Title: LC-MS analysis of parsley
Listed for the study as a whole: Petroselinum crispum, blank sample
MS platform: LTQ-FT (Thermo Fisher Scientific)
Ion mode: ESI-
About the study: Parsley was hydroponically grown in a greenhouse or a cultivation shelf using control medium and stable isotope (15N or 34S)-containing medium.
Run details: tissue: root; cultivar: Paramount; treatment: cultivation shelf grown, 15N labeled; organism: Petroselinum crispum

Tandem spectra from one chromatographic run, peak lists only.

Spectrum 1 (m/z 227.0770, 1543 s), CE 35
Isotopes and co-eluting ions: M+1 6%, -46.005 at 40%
[181.019:100]
[182.988:2]
[211.020:3]

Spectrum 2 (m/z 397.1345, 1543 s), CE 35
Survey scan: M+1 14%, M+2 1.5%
[112.967:32]
[156.945:28]
[158.118:12]
[161.061:29]
[174.925:46]
[175.937:19]
[221.143:87]
[222.091:44]
[234.160:10]
[279.150:13]
[306.365:15]
[322.096:9]
[335.191:25]
[336.376:8]
[337.179:64]
[338.131:59]
[352.095:16]
[354.177:9]
[361.254:15]
[362.124:8]
[379.257:67]
[380.343:100]

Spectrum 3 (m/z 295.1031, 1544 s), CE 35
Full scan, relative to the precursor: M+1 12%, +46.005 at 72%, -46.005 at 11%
[88.979:55]
[100.979:64]
[113.037:100]
[119.031:72]
[131.009:28]
[133.058:34]
[137.019:8]
[143.036:25]
[161.018:42]
[174.887:7]
[178.931:41]
[180.953:9]
[199.113:8]
[202.980:8]
[215.049:9]
[220.948:10]
[249.093:88]
[251.115:29]
[275.078:11]
[275.977:11]
[277.118:19]
[279.802:15]

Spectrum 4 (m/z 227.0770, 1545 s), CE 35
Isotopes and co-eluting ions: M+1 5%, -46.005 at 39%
[180.996:100]
[210.959:4]

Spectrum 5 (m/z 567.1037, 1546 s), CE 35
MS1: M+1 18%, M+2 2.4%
[164.928:2]
[209.080:12]
[225.133:6]
[307.042:14]
[325.071:7]
[338.337:8]
[339.104:100]
[381.128:38]
[411.215:5]
[453.188:3]
[521.227:3]
[522.813:3]
[549.114:3]

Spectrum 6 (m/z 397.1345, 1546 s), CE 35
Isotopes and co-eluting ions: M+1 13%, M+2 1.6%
[113.088:6]
[156.909:5]
[158.012:7]
[161.021:16]
[162.028:9]
[174.947:25]
[176.000:10]
[221.203:54]
[222.146:35]
[233.204:5]
[266.155:5]
[298.010:6]
[307.921:5]
[312.201:4]
[336.206:22]
[337.228:23]
[338.197:39]
[352.106:14]
[354.116:5]
[379.113:34]
[380.202:100]
[389.326:21]

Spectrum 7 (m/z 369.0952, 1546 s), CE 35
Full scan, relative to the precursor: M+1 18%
[161.052:8]
[163.025:13]
[207.034:100]
[323.220:3]

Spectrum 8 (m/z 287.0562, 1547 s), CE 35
[125.121:4]
[154.947:100]

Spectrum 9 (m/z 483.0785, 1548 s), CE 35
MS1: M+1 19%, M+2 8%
[199.119:10]
[233.160:7]
[265.049:7]
[287.116:9]
[327.239:6]
[329.193:9]
[347.082:3]
[353.105:8]
[355.334:4]
[360.241:3]
[361.255:21]
[373.284:70]
[399.254:8]
[404.234:4]
[405.175:28]
[416.249:10]
[417.223:65]
[420.903:7]
[438.433:19]
[439.176:100]
[449.158:5]
[465.170:21]

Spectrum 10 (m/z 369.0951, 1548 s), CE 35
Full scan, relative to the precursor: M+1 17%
[161.027:6]
[163.049:16]
[206.993:100]

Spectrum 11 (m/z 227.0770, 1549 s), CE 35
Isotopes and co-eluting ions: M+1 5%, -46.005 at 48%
[181.029:100]
[210.985:4]

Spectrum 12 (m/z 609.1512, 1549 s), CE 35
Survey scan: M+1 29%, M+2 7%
[181.024:9]
[213.016:4]
[231.070:2]
[257.142:65]
[273.264:2]
[274.150:10]
[275.263:100]
[333.128:14]
[387.190:4]
[419.328:2]
[446.213:2]
[447.132:32]
[457.176:2]
[478.375:4]
[479.242:44]
[493.312:4]
[517.360:3]
[541.959:4]
[565.268:9]
[590.551:13]
[591.354:66]

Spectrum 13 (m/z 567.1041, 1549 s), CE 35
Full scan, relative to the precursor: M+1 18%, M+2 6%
[209.056:14]
[225.001:6]
[307.187:10]
[325.068:7]
[337.996:3]
[339.093:100]
[375.307:2]
[381.242:31]
[403.323:2]
[410.990:8]
[433.221:3]
[451.325:2]
[520.865:2]
[548.418:2]
[549.226:5]

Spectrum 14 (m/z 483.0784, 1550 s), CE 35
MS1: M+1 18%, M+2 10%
[199.034:12]
[233.088:5]
[243.097:3]
[265.043:5]
[287.216:12]
[327.089:5]
[329.218:7]
[347.248:3]
[353.083:11]
[355.279:3]
[360.430:3]
[361.271:23]
[373.314:62]
[399.246:7]
[405.248:28]
[416.431:12]
[417.206:76]
[421.136:5]
[438.268:13]
[439.245:100]
[449.143:6]
[465.147:21]

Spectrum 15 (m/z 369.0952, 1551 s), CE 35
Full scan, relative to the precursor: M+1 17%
[160.921:7]
[162.978:14]
[207.003:100]

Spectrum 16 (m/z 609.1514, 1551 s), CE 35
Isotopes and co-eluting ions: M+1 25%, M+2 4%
[181.036:9]
[213.134:9]
[255.991:9]
[257.129:60]
[275.086:100]
[317.084:3]
[333.149:23]
[447.222:24]
[479.080:36]
[591.116:94]

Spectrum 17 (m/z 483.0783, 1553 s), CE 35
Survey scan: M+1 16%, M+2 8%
[199.147:11]
[233.156:5]
[265.059:5]
[275.137:3]
[287.035:13]
[327.168:7]
[329.185:8]
[347.217:4]
[353.153:10]
[355.225:6]
[361.211:24]
[372.412:7]
[373.226:68]
[399.280:9]
[405.193:29]
[416.413:10]
[417.197:74]
[421.113:6]
[438.330:11]
[439.239:100]
[449.141:6]
[465.203:21]

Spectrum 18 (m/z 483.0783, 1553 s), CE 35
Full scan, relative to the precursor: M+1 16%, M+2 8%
[199.056:11]
[233.055:5]
[265.120:4]
[287.147:12]
[327.257:5]
[329.080:8]
[353.173:11]
[355.218:5]
[361.217:22]
[362.314:4]
[373.260:60]
[374.339:9]
[399.194:7]
[405.175:29]
[406.214:5]
[417.205:72]
[418.286:11]
[421.112:6]
[439.145:100]
[440.167:15]
[449.167:6]
[465.107:22]

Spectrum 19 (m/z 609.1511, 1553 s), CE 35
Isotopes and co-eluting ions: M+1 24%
[181.064:7]
[213.018:14]
[257.045:64]
[274.112:10]
[275.151:100]
[317.031:3]
[333.160:23]
[447.147:32]
[479.277:40]
[565.276:4]
[573.506:3]
[590.281:10]
[591.348:69]

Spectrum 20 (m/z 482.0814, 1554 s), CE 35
[198.090:6]
[199.014:3]
[232.032:2]
[233.138:3]
[274.143:3]
[286.207:13]
[287.204:4]
[326.279:7]
[328.295:5]
[352.092:8]
[353.184:2]
[354.264:5]
[360.258:22]
[372.245:79]
[394.170:3]
[398.331:7]
[404.157:31]
[416.206:69]
[420.119:6]
[438.148:100]
[448.213:8]
[464.136:16]

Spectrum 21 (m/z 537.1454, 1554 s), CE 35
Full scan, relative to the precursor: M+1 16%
[167.043:6]
[209.031:3]
[269.057:6]
[309.143:4]
[319.154:2]
[329.205:100]
[363.092:4]
[365.093:3]
[374.672:3]
[406.978:16]
[427.196:9]
[430.503:3]
[435.197:3]
[441.015:4]
[453.140:7]
[461.485:3]
[471.143:14]
[484.901:5]
[490.891:57]
[493.249:20]
[501.037:5]
[519.184:32]

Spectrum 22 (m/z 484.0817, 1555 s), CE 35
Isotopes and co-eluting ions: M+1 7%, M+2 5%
[198.991:10]
[233.079:5]
[265.014:4]
[287.145:14]
[329.241:8]
[353.123:13]
[355.221:4]
[361.158:23]
[362.222:5]
[373.217:64]
[374.217:13]
[399.285:7]
[405.127:26]
[406.259:6]
[417.193:81]
[418.279:14]
[421.118:5]
[439.151:100]
[440.189:20]
[449.138:6]
[465.100:22]
[466.132:4]

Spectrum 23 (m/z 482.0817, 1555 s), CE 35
[197.911:6]
[199.070:5]
[232.099:3]
[264.000:3]
[286.163:10]
[287.169:4]
[326.253:6]
[328.179:7]
[352.101:7]
[354.297:5]
[360.256:28]
[371.267:3]
[372.179:68]
[394.178:3]
[397.270:4]
[398.247:5]
[404.206:30]
[416.146:81]
[420.155:6]
[438.139:100]
[448.136:6]
[464.135:17]

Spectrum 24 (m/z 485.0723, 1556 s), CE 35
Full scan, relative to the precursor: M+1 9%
[199.026:12]
[287.173:13]
[288.146:7]
[355.105:8]
[361.135:10]
[362.199:22]
[363.282:9]
[373.231:45]
[374.224:59]
[375.289:11]
[405.154:12]
[406.146:28]
[407.281:11]
[416.355:9]
[417.255:39]
[418.210:68]
[419.317:14]
[439.352:17]
[440.159:100]
[441.138:56]
[466.092:25]
[467.174:12]

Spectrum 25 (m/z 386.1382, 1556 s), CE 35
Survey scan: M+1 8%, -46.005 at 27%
[290.255:3]
[339.177:9]
[340.282:100]
[369.200:2]

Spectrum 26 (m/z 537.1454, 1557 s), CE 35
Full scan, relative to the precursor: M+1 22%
[166.975:3]
[257.229:2]
[309.027:3]
[329.122:100]
[363.079:4]
[383.082:4]
[389.159:3]
[401.168:2]
[407.128:9]
[409.318:4]
[415.222:3]
[427.143:10]
[453.145:13]
[471.138:13]
[475.301:2]
[484.849:2]
[490.934:39]
[493.091:15]
[519.043:24]

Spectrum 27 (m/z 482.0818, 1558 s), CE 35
[198.099:5]
[199.035:6]
[232.120:4]
[264.057:3]
[274.244:2]
[286.068:8]
[326.243:5]
[328.217:7]
[346.319:4]
[352.177:9]
[354.218:5]
[360.151:20]
[372.197:65]
[386.063:3]
[393.975:3]
[398.258:8]
[404.217:27]
[416.275:67]
[420.130:4]
[438.110:100]
[447.988:6]
[464.115:20]

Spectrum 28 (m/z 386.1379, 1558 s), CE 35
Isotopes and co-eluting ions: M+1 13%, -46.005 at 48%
[339.238:10]
[340.259:100]

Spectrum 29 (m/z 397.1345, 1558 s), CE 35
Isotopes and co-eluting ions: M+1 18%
[113.049:10]
[128.994:3]
[142.955:3]
[156.992:9]
[161.064:12]
[174.993:23]
[221.000:68]
[233.176:10]
[241.239:8]
[279.132:6]
[283.182:3]
[290.983:3]
[297.237:4]
[308.947:3]
[317.183:4]
[321.185:3]
[335.172:25]
[337.210:47]
[351.143:3]
[353.153:6]
[361.225:8]
[379.285:100]

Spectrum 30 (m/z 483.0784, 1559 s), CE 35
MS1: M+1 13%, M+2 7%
[199.091:10]
[287.170:12]
[288.200:9]
[354.130:10]
[355.116:9]
[361.210:11]
[362.235:18]
[373.239:45]
[374.248:46]
[375.322:9]
[405.181:9]
[406.159:27]
[407.169:10]
[417.264:42]
[418.236:64]
[419.277:11]
[438.110:11]
[439.273:13]
[440.158:100]
[441.142:61]
[466.138:23]
[467.155:18]

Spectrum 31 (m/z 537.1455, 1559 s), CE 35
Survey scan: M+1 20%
[167.014:7]
[209.075:3]
[269.145:4]
[309.165:4]
[329.095:100]
[363.031:6]
[406.999:8]
[427.116:3]
[453.160:4]
[470.545:2]
[471.246:8]
[490.277:4]
[490.900:46]
[493.158:5]
[501.285:2]
[519.112:17]

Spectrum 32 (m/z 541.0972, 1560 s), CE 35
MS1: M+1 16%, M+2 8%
[199.002:6]
[233.104:6]
[257.161:17]
[275.019:7]
[327.229:14]
[345.206:31]
[377.255:34]
[387.207:14]
[399.207:7]
[410.692:11]
[411.307:19]
[413.282:7]
[431.333:10]
[439.216:14]
[457.233:39]
[463.193:7]
[465.229:7]
[474.229:8]
[475.224:100]
[489.239:26]
[507.316:55]
[523.081:93]

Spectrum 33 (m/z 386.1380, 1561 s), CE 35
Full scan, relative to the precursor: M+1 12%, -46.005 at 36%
[340.308:100]

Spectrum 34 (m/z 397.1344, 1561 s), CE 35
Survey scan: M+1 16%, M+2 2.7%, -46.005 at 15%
[112.992:5]
[118.887:2]
[129.026:4]
[161.080:15]
[175.039:15]
[217.241:3]
[221.170:32]
[240.968:12]
[261.292:3]
[263.109:3]
[297.174:2]
[307.148:8]
[309.293:3]
[314.945:4]
[334.749:4]
[335.364:7]
[337.103:29]
[351.173:20]
[353.327:7]
[361.349:5]
[379.183:100]

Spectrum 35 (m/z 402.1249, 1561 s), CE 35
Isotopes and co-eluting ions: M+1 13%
[208.115:77]
[246.825:84]
[254.067:67]
[267.047:13]
[285.029:35]
[306.140:61]
[310.067:74]
[312.760:24]
[324.203:42]
[340.071:49]
[355.737:100]
[357.274:32]
[357.998:92]
[379.249:32]
[382.159:43]
[383.074:66]
[384.287:21]

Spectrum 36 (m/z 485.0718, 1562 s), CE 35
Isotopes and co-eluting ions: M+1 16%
[199.124:10]
[287.103:10]
[288.155:8]
[329.255:8]
[355.156:9]
[362.220:17]
[363.259:8]
[373.187:39]
[374.198:44]
[375.226:9]
[405.256:9]
[406.124:25]
[407.255:10]
[417.258:35]
[418.219:77]
[419.267:13]
[438.152:12]
[439.285:16]
[440.157:100]
[441.218:65]
[466.087:24]
[467.164:11]

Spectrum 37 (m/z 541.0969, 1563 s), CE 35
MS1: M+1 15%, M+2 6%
[199.109:7]
[257.216:14]
[275.233:7]
[327.222:13]
[345.228:29]
[377.190:28]
[387.292:17]
[399.098:10]
[411.286:29]
[413.277:8]
[431.275:8]
[439.285:13]
[457.157:43]
[463.307:8]
[474.254:13]
[475.318:100]
[489.211:26]
[505.220:6]
[506.399:8]
[507.301:53]
[522.168:12]
[523.233:89]

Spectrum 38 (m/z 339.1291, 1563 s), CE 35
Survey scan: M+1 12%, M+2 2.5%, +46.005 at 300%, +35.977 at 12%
[161.024:9]
[207.044:100]

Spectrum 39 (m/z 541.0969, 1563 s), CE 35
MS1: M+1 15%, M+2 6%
[256.950:18]
[328.165:9]
[345.174:18]
[346.232:23]
[377.059:24]
[378.224:24]
[388.148:18]
[411.171:19]
[412.144:24]
[440.267:12]
[457.165:18]
[458.274:42]
[466.245:11]
[474.256:13]
[475.246:45]
[476.208:100]
[489.266:9]
[490.200:24]
[507.212:28]
[508.266:52]
[523.117:43]
[524.259:99]

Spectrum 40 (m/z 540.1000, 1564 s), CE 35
[256.150:7]
[257.129:5]
[326.271:8]
[344.326:18]
[376.209:26]
[377.177:7]
[386.230:12]
[398.245:5]
[410.202:17]
[411.200:5]
[430.317:9]
[438.298:9]
[456.314:31]
[462.215:9]
[464.230:6]
[474.172:100]
[488.291:20]
[504.128:5]
[505.579:7]
[506.214:39]
[521.567:10]
[522.284:70]

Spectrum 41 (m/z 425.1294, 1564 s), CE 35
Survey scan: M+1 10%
[156.974:4]
[321.275:17]
[339.187:4]
[347.343:3]
[365.174:90]
[377.053:2]
[379.296:4]
[381.231:3]
[383.252:100]
[389.190:3]
[407.234:7]

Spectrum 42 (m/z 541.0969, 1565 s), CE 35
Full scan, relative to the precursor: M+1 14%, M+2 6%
[199.064:8]
[257.030:14]
[275.145:7]
[323.074:6]
[327.017:12]
[345.131:27]
[377.249:31]
[387.161:18]
[399.090:8]
[410.462:7]
[411.175:27]
[431.264:6]
[439.242:10]
[456.465:6]
[457.287:35]
[463.141:9]
[465.128:9]
[474.138:12]
[475.212:96]
[489.113:27]
[507.094:58]
[523.153:100]

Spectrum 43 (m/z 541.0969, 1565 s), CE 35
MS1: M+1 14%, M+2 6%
[257.101:14]
[328.212:9]
[345.287:16]
[346.238:18]
[377.158:20]
[378.151:29]
[388.318:15]
[411.263:17]
[412.153:22]
[438.175:10]
[440.214:10]
[457.219:10]
[458.265:38]
[474.137:11]
[475.367:26]
[476.310:91]
[490.291:17]
[506.221:9]
[507.257:17]
[508.191:55]
[523.172:18]
[524.241:100]

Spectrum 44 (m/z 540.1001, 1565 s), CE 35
[256.082:9]
[257.090:7]
[326.171:8]
[344.140:17]
[345.144:5]
[376.195:23]
[377.117:8]
[386.158:15]
[392.143:6]
[410.196:15]
[411.116:5]
[412.233:7]
[430.233:10]
[438.194:7]
[444.102:8]
[456.319:33]
[462.273:6]
[474.197:100]
[488.184:21]
[504.141:4]
[506.202:48]
[522.076:83]

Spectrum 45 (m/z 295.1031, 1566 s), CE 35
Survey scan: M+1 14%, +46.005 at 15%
[85.111:4]
[96.969:5]
[100.955:74]
[112.940:98]
[118.939:100]
[124.978:14]
[130.876:33]
[133.059:26]
[143.009:69]
[146.968:3]
[148.983:13]
[160.926:23]
[178.884:26]
[229.004:2]
[249.080:4]
[251.077:5]
[277.291:5]

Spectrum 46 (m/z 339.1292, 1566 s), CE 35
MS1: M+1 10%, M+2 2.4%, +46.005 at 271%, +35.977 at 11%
[160.962:8]
[207.060:100]
[321.007:4]

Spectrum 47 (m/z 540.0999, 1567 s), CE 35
[256.134:11]
[257.085:5]
[326.215:13]
[344.185:27]
[345.191:6]
[376.205:26]
[377.262:8]
[386.331:9]
[398.144:6]
[410.101:29]
[411.110:9]
[412.223:5]
[430.402:6]
[438.202:12]
[444.212:6]
[456.296:34]
[462.304:7]
[464.240:9]
[474.219:98]
[488.218:23]
[506.210:53]
[522.204:100]

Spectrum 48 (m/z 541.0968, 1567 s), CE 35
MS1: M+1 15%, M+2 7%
[328.194:9]
[345.185:14]
[346.179:17]
[377.179:18]
[378.141:15]
[387.374:10]
[388.319:13]
[411.131:19]
[412.251:22]
[440.245:11]
[457.346:13]
[458.255:30]
[474.251:9]
[475.224:36]
[476.242:76]
[489.103:11]
[490.262:24]
[506.204:8]
[507.158:18]
[508.232:51]
[523.113:24]
[524.141:100]

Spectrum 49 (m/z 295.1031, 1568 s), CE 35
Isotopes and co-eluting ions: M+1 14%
[85.006:3]
[86.875:12]
[94.993:5]
[100.964:69]
[112.955:100]
[115.028:2]
[118.989:98]
[125.033:5]
[129.071:2]
[130.912:29]
[133.050:30]
[142.935:60]
[148.968:12]
[161.044:27]
[178.960:41]
[249.012:5]
[277.243:7]

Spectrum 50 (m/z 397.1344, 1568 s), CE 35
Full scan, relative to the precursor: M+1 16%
[112.969:18]
[125.122:3]
[127.169:2]
[129.009:7]
[143.048:2]
[156.984:18]
[158.888:2]
[161.008:12]
[174.982:38]
[221.209:75]
[231.083:3]
[241.120:7]
[277.156:5]
[279.176:4]
[291.276:4]
[317.157:6]
[321.338:3]
[335.147:23]
[337.197:69]
[351.121:7]
[361.206:9]
[379.279:100]

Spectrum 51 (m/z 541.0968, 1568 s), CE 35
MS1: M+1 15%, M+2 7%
[257.084:24]
[327.171:16]
[345.202:32]
[346.173:19]
[377.109:25]
[378.191:17]
[379.180:20]
[412.107:23]
[413.136:24]
[439.321:11]
[457.289:27]
[458.221:23]
[475.166:69]
[476.247:71]
[477.296:28]
[490.168:18]
[491.196:15]
[507.143:25]
[508.148:50]
[509.227:39]
[524.115:91]
[525.203:100]

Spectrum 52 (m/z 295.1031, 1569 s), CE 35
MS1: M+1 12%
[86.941:2]
[88.918:57]
[100.881:65]
[112.954:54]
[115.087:4]
[118.891:100]
[124.961:6]
[130.931:25]
[133.043:15]
[143.002:49]
[149.070:7]
[161.006:21]
[175.071:2]
[178.952:29]
[223.054:3]
[249.101:4]
[251.232:5]

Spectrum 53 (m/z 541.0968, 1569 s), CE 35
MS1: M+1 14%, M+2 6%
[256.969:24]
[327.302:18]
[345.124:35]
[346.187:18]
[377.178:18]
[378.164:29]
[379.153:24]
[387.293:17]
[412.179:26]
[413.205:30]
[457.234:38]
[458.184:38]
[475.250:79]
[476.320:86]
[477.257:35]
[490.185:21]
[491.272:20]
[507.147:31]
[508.194:62]
[509.273:32]
[524.228:97]
[525.245:100]

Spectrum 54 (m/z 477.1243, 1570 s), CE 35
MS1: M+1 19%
[138.946:7]
[156.990:10]
[161.019:6]
[174.992:22]
[198.946:8]
[200.982:7]
[217.207:22]
[259.111:6]
[277.017:34]
[283.077:9]
[287.248:16]
[301.054:33]
[319.018:18]
[337.086:100]
[397.080:21]
[401.103:6]
[417.196:22]
[427.153:7]
[432.812:15]
[441.083:8]
[445.245:7]
[459.099:57]

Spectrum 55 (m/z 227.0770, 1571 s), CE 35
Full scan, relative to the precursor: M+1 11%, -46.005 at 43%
[180.989:100]
[211.029:5]

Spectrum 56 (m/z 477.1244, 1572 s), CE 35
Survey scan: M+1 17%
[139.009:5]
[140.963:5]
[156.990:14]
[160.954:7]
[174.962:22]
[199.072:5]
[201.067:5]
[217.065:26]
[258.966:5]
[277.192:36]
[283.238:7]
[287.038:8]
[301.175:29]
[319.214:28]
[337.154:100]
[397.307:7]
[415.135:6]
[417.234:27]
[427.228:8]
[431.223:7]
[445.310:5]
[459.292:53]

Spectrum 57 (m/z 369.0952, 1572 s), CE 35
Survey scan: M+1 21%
[161.006:8]
[162.997:16]
[207.018:100]

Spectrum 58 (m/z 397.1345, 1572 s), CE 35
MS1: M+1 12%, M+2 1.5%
[113.008:22]
[129.050:5]
[143.010:4]
[144.928:3]
[156.962:21]
[159.059:7]
[160.914:15]
[174.956:33]
[176.067:4]
[221.053:100]
[222.175:11]
[261.012:5]
[279.122:5]
[321.307:3]
[335.223:22]
[336.254:9]
[337.175:59]
[338.241:12]
[353.211:3]
[361.111:7]
[379.181:90]
[380.287:23]

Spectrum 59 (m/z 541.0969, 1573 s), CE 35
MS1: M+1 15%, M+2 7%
[257.130:17]
[327.165:12]
[345.163:28]
[377.132:23]
[378.127:26]
[379.225:25]
[412.287:24]
[413.276:25]
[457.181:29]
[458.215:21]
[459.124:12]
[475.162:79]
[476.253:56]
[477.281:35]
[489.263:15]
[490.194:14]
[491.169:14]
[507.194:34]
[508.132:29]
[509.284:38]
[524.168:71]
[525.137:100]

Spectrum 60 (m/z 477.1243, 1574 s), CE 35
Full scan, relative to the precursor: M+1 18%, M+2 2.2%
[141.003:4]
[156.988:19]
[161.054:7]
[171.133:4]
[175.028:19]
[180.836:7]
[198.938:4]
[201.011:5]
[216.966:16]
[219.121:4]
[258.878:4]
[275.118:5]
[277.105:51]
[287.054:10]
[301.160:17]
[319.101:14]
[337.201:100]
[415.229:7]
[417.201:18]
[427.149:11]
[441.189:4]
[459.210:37]

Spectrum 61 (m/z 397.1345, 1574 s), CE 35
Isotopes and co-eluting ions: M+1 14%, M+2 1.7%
[112.989:25]
[114.047:6]
[129.122:15]
[156.977:12]
[161.017:35]
[174.933:47]
[176.122:9]
[221.081:100]
[222.144:38]
[262.170:15]
[278.310:3]
[279.214:11]
[296.202:4]
[321.069:4]
[327.102:3]
[335.267:17]
[336.312:31]
[337.271:28]
[338.193:59]
[352.241:4]
[379.254:61]
[380.272:91]

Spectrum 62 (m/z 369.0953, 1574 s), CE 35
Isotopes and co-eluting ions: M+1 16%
[160.997:7]
[162.980:16]
[207.023:100]

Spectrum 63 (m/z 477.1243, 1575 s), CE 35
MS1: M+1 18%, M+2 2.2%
[139.015:9]
[142.931:5]
[157.022:20]
[160.978:10]
[174.939:26]
[201.105:8]
[216.944:23]
[258.936:7]
[277.107:40]
[278.129:6]
[283.116:7]
[287.239:10]
[301.083:19]
[319.101:29]
[337.181:100]
[338.158:11]
[415.231:6]
[417.239:19]
[427.088:5]
[445.268:9]
[459.233:41]
[460.342:6]
